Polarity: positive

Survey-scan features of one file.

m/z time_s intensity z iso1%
615.498 998 1.4e2 - -
626.526 998 1.2e2 - -
616.467 998 1.1e2 - -
728.591 998 6.9e1 - -
313.229 998 6.2e1 - -
498.395 999 1.4e2 - -
549.469 999 1.4e2 - -
580.566 999 1.3e2 - -
357.256 999 1.3e2 - -
659.522 999 1.1e2 - -
453.402 999 1.0e2 - -
660.624 999 8.5e1 - -
619.571 999 7.5e1 - -
681.554 999 6.5e1 - -
409.341 999 6.1e1 - -
678.453 999 3.9e1 - -
632.586 999 1.3e2 - -
648.611 999 1.1e2 - -
464.402 999 1.0e2 - -
547.480 999 9.7e1 - -
541.432 999 9.3e1 - -
568.579 999 8.6e1 - -
669.541 999 7.9e1 - -
683.576 999 6.5e1 - -
429.312 999 6.2e1 - -
758.572 999 5.5e1 - -
718.263 999 3.9e1 - -
336.285 999 3.8e1 - -
558.477 1000 9.6e1 - -
411.353 1000 8.4e1 - -
582.592 1000 7.5e1 - -
408.349 1000 5.8e1 - -
788.292 1000 5.2e1 - -
352.302 1000 4.6e1 - -
447.348 1000 1.4e2 - -
590.535 1000 1.4e2 - -
425.365 1000 8.8e1 - -
695.582 1000 6.6e1 - -
578.550 1001 1.4e2 - -
507.444 1001 1.4e2 - -
465.399 1001 1.3e2 - -
450.395 1001 1.2e2 - -
583.492 1001 1.1e2 - -
544.457 1001 8.5e1 - -
703.546 1001 7.5e1 - -
349.281 1001 3.9e1 - -
600.484 1001 1.4e2 - -
542.426 1001 1.4e2 - -
531.449 1001 1.3e2 - -
475.388 1001 1.2e2 - -
530.427 1001 1.1e2 - -
567.545 1001 8.9e1 - -
419.346 1001 8.5e1 - -
462.389 1001 7.4e1 - -
471.362 1001 7.0e1 - -
217.103 1001 5.8e1 - -
511.491 1001 5.7e1 - -
688.532 1001 4.7e1 - -
431.323 1001 4.5e1 - -
508.455 1002 1.1e2 - -
421.341 1002 8.0e1 - -
457.341 1002 7.9e1 - -
403.295 1002 7.8e1 - -
397.330 1002 7.6e1 - -
405.316 1002 6.3e1 - -
429.239 1002 1.3e2 - -
436.378 1002 1.3e2 - -
556.438 1002 1.2e2 - -
684.582 1002 1.1e2 - -
634.602 1002 1.1e2 - -
261.146 1002 1.0e2 - -
537.494 1002 1.0e2 - -
492.434 1002 8.8e1 - -
595.582 1002 8.3e1 - -
644.493 1002 7.8e1 - -
421.347 1002 6.6e1 - -
704.555 1002 6.1e1 - -
399.290 1002 6.0e1 - -
716.554 1002 5.7e1 - -
150.027 1002 5.0e1 - -
470.444 1002 4.9e1 - -
167.032 1003 1.4e2 - -
459.344 1003 1.3e2 - -
429.234 1003 1.1e2 - -
453.395 1003 1.1e2 - -
646.607 1003 1.1e2 - -
599.509 1003 8.5e1 - -
448.367 1003 7.1e1 - -
417.300 1003 5.7e1 - -
498.493 1003 4.9e1 - -
363.293 1003 4.6e1 - -
759.608 1003 3.7e1 - -
705.510 1003 7.2e1 - -
422.345 1004 1.1e2 - -
541.441 1004 9.2e1 - -
372.318 1004 7.9e1 - -
784.568 1004 7.4e1 - -
497.460 1004 7.2e1 - -
474.378 1004 6.3e1 - -
793.567 1004 5.3e1 - -
692.690 1004 4.5e1 - -
564.529 1004 1.4e2 - -
357.258 1004 1.4e2 - -
522.480 1004 1.3e2 - -
588.516 1004 1.1e2 - -
648.625 1004 9.3e1 - -
561.405 1004 6.1e1 - -
740.632 1004 5.9e1 - -
652.663 1004 4.4e1 - -
583.593 1004 4.2e1 - -
739.586 1004 3.8e1 - -
438.378 1005 1.4e2 - -
586.476 1005 1.3e2 - -
558.465 1005 9.2e1 - -
701.576 1005 8.3e1 - -
407.325 1005 6.4e1 - -
688.656 1005 6.0e1 - -
704.696 1005 5.5e1 - -
420.352 1005 4.4e1 - -
568.472 1005 1.4e2 - -
560.477 1005 1.1e2 - -
520.461 1005 1.0e2 - -
435.360 1005 9.2e1 - -
575.440 1005 9.1e1 - -
698.588 1005 7.8e1 - -
397.327 1005 6.7e1 - -
355.289 1005 6.3e1 - -
711.598 1005 5.8e1 - -
215.123 1005 4.8e1 - -
686.577 1006 1.1e2 - -
616.457 1006 9.3e1 - -
746.570 1006 7.8e1 - -
488.392 1006 6.6e1 - -
426.386 1006 6.5e1 - -
747.559 1006 6.3e1 - -
692.675 1006 6.2e1 - -
368.297 1006 5.7e1 - -
724.625 1006 4.5e1 - -
416.302 1006 3.7e1 - -
496.445 1006 1.4e2 - -
459.346 1006 1.3e2 - -
548.484 1006 1.3e2 - -
702.541 1006 1.2e2 - -
473.368 1006 1.1e2 - -
634.612 1006 1.0e2 - -
544.454 1006 9.1e1 - -
553.525 1006 8.0e1 - -
405.307 1006 5.3e1 - -
424.359 1007 1.3e2 - -
626.531 1007 1.0e2 - -
641.521 1007 8.4e1 - -
533.364 1007 7.8e1 - -
516.425 1007 7.7e1 - -
550.514 1007 1.4e2 - -
579.512 1007 1.3e2 - -
605.533 1007 1.3e2 - -
465.403 1007 1.1e2 - -
532.469 1007 9.2e1 - -
616.563 1007 8.1e1 - -
489.320 1007 6.0e1 - -
503.416 1008 1.4e2 - -
521.462 1008 1.4e2 - -
567.461 1008 9.6e1 - -
506.454 1008 9.1e1 - -
540.535 1008 6.9e1 - -
313.230 1008 6.2e1 - -
486.378 1008 6.0e1 - -
726.607 1008 5.2e1 - -
833.628 1008 3.9e1 - -
571.462 1008 1.4e2 - -
451.390 1008 1.2e2 - -
518.436 1008 9.8e1 - -
415.296 1008 9.7e1 - -
561.491 1008 8.9e1 - -
567.544 1008 7.2e1 - -
715.592 1008 6.7e1 - -
407.331 1008 5.4e1 - -
627.189 1008 5.2e1 - -
654.208 1008 4.1e1 - -
613.499 1009 1.3e2 - -
437.366 1009 1.2e2 - -
645.552 1009 1.2e2 - -
475.388 1009 1.1e2 - -
568.570 1009 9.4e1 - -
924.269 1009 6.3e1 - -
615.165 1009 6.2e1 - -
460.361 1009 6.2e1 - -
354.284 1009 6.2e1 - -
745.573 1009 5.9e1 - -
673.537 1009 5.8e1 - -
789.609 1009 4.9e1 - -
614.172 1009 1.5e2 - -
790.603 1009 7.3e1 - -
511.392 1009 6.3e1 - -
772.594 1009 5.5e1 - -
925.258 1009 4.8e1 - -
926.259 1009 4.7e1 - -
472.366 1009 4.6e1 - -
793.554 1009 3.9e1 - -
632.575 1010 1.4e2 - -
527.428 1010 1.4e2 - -
513.414 1010 1.3e2 - -
366.314 1010 1.1e2 - -
464.403 1010 8.8e1 - -
471.365 1010 7.4e1 - -
711.582 1010 5.9e1 - -
542.430 1010 1.4e2 - -
607.542 1010 1.4e2 - -
633.559 1010 1.2e2 - -
424.365 1010 1.1e2 - -
466.409 1010 9.8e1 - -
597.495 1010 9.3e1 - -
661.507 1010 8.2e1 - -
639.510 1010 7.0e1 - -
407.328 1010 5.9e1 - -
389.279 1010 5.7e1 - -
470.451 1010 4.4e1 - -
417.316 1010 4.0e1 - -
451.383 1011 1.4e2 - -
590.543 1011 1.4e2 - -
574.518 1011 1.1e2 - -
476.395 1011 7.1e1 - -
537.420 1011 6.5e1 - -
704.682 1011 4.9e1 - -
279.152 1011 4.2e1 - -
461.372 1011 1.3e2 - -
502.401 1011 8.6e1 - -
685.564 1011 8.0e1 - -
448.361 1011 7.8e1 - -
540.429 1011 7.7e1 - -
399.292 1011 7.1e1 - -
526.520 1011 6.7e1 - -
457.351 1011 6.4e1 - -
434.354 1011 5.6e1 - -
475.382 1012 1.1e2 - -
492.422 1012 9.9e1 - -
411.355 1012 8.3e1 - -
490.415 1012 7.6e1 - -
397.332 1012 7.3e1 - -
422.361 1012 6.2e1 - -
646.512 1012 6.1e1 - -
369.307 1012 6.0e1 - -
788.604 1012 5.9e1 - -
512.412 1012 1.4e2 - -
518.445 1012 9.1e1 - -
504.429 1012 8.7e1 - -
429.306 1012 7.9e1 - -
471.359 1012 7.2e1 - -
500.401 1012 6.6e1 - -
217.102 1012 6.0e1 - -
507.443 1013 1.4e2 - -
684.570 1013 1.3e2 - -
562.512 1013 1.2e2 - -
628.519 1013 1.1e2 - -
546.481 1013 1.0e2 - -
746.561 1013 9.7e1 - -
671.560 1013 9.4e1 - -
698.592 1013 9.1e1 - -
788.614 1013 6.8e1 - -
594.485 1013 6.7e1 - -
460.370 1013 5.6e1 - -
363.288 1013 4.2e1 - -
780.652 1013 4.1e1 - -
534.472 1013 1.3e2 - -
510.477 1013 1.0e2 - -
435.355 1013 9.4e1 - -
683.562 1013 9.0e1 - -
381.312 1013 8.6e1 - -
516.431 1013 7.6e1 - -
512.507 1013 7.2e1 - -
695.588 1013 6.5e1 - -
552.526 1014 1.4e2 1 57
631.535 1014 1.3e2 - -
622.591 1014 1.3e2 - -
424.359 1014 1.2e2 - -
513.410 1014 1.1e2 - -
588.528 1014 1.0e2 - -
596.592 1014 9.9e1 1 60
273.163 1014 9.5e1 - -
415.293 1014 9.5e1 - -
644.593 1014 8.1e1 - -
653.536 1014 7.3e1 - -
514.423 1014 7.3e1 - -
476.404 1014 7.0e1 - -
383.322 1014 5.2e1 - -
322.295 1014 4.8e1 - -
704.507 1014 4.6e1 - -
359.241 1014 4.4e1 - -
833.221 1014 4.3e1 - -
349.287 1014 4.1e1 - -
613.508 1014 1.4e2 - -
536.491 1014 1.4e2 - -
589.492 1014 1.4e2 - -
657.536 1014 1.2e2 - -
548.491 1014 1.2e2 - -
642.550 1014 1.2e2 - -
425.370 1014 9.7e1 - -
453.394 1014 8.9e1 - -
403.292 1014 8.0e1 - -
674.644 1014 7.2e1 - -
377.293 1014 6.2e1 - -
410.342 1015 1.5e2 - -
607.542 1015 1.4e2 - -
601.497 1015 1.4e2 - -
441.356 1015 1.4e2 - -
455.382 1015 1.3e2 - -
659.522 1015 1.2e2 - -
602.546 1015 1.0e2 - -
646.608 1015 9.5e1 - -
672.627 1015 6.8e1 - -
718.536 1015 4.1e1 - -
628.528 1015 1.2e2 - -
523.483 1015 1.0e2 - -
616.562 1015 9.4e1 - -
676.656 1015 7.7e1 - -
740.626 1015 7.6e1 - -
651.522 1015 6.9e1 - -
409.351 1015 5.1e1 - -
279.156 1015 3.8e1 - -
468.396 1016 1.5e2 - -
445.313 1016 1.4e2 - -
603.516 1016 1.4e2 - -
605.528 1016 1.4e2 - -
634.599 1016 1.3e2 - -
700.570 1016 1.3e2 - -
540.528 1016 8.2e1 - -
852.239 1016 8.0e1 1 56
474.378 1016 6.5e1 - -
460.362 1016 6.1e1 - -
444.333 1016 4.7e1 - -
195.120 1016 3.8e1 - -
594.584 1016 1.3e2 - -
443.327 1016 8.6e1 - -
682.615 1016 8.5e1 - -
685.570 1016 8.4e1 - -
851.243 1016 7.8e1 - -
852.248 1016 7.8e1 - -
457.345 1016 7.7e1 - -
715.561 1016 5.2e1 - -
580.564 1017 1.4e2 - -
537.499 1017 1.0e2 - -
415.300 1017 9.3e1 - -
478.408 1017 8.5e1 - -
402.284 1017 5.5e1 - -
355.289 1017 5.0e1 - -
706.707 1017 4.2e1 - -
761.562 1017 3.9e1 - -
498.398 1017 1.5e2 - -
483.410 1017 1.2e2 - -
638.647 1017 8.1e1 - -
675.522 1017 6.7e1 - -
725.597 1017 6.3e1 - -
651.643 1017 4.8e1 - -
636.612 1018 1.2e2 - -
559.467 1018 1.1e2 - -
515.421 1018 1.1e2 - -
567.533 1018 8.8e1 - -
540.537 1018 8.7e1 - -
669.552 1018 8.5e1 - -
462.383 1018 8.2e1 - -
399.293 1018 6.9e1 - -
834.235 1018 4.8e1 - -
549.476 1018 1.4e2 - -
558.461 1018 1.1e2 - -
534.480 1018 1.1e2 - -
550.172 1018 8.0e1 - -
711.584 1018 7.1e1 - -
623.622 1018 5.1e1 - -
577.381 1018 4.9e1 - -
389.276 1018 4.7e1 - -
615.494 1019 1.5e2 - -
441.355 1019 1.2e2 - -
597.506 1019 1.0e2 - -
641.524 1019 9.8e1 - -
488.387 1019 7.1e1 - -
551.173 1019 5.0e1 - -
557.084 1019 4.5e1 - -
833.231 1019 4.4e1 - -
357.262 1019 1.2e2 - -
547.471 1019 1.2e2 - -
453.401 1019 1.1e2 - -
582.480 1020 8.8e1 - -
609.597 1020 7.8e1 - -
394.326 1020 7.3e1 - -
701.567 1020 9.0e1 - -
789.459 1020 8.9e1 - -
621.557 1021 1.4e2 - -
706.693 1021 6.5e1 - -
743.591 1021 5.0e1 - -
832.633 1021 4.3e1 - -
497.375 1021 7.0e1 - -
704.681 1021 6.3e1 - -
717.553 1021 6.2e1 - -
738.610 1021 5.8e1 - -
402.292 1021 5.4e1 - -
688.512 1021 5.2e1 - -
636.624 1022 1.2e2 - -
644.507 1022 9.2e1 - -
716.225 1022 8.6e1 - -
624.523 1022 8.5e1 - -
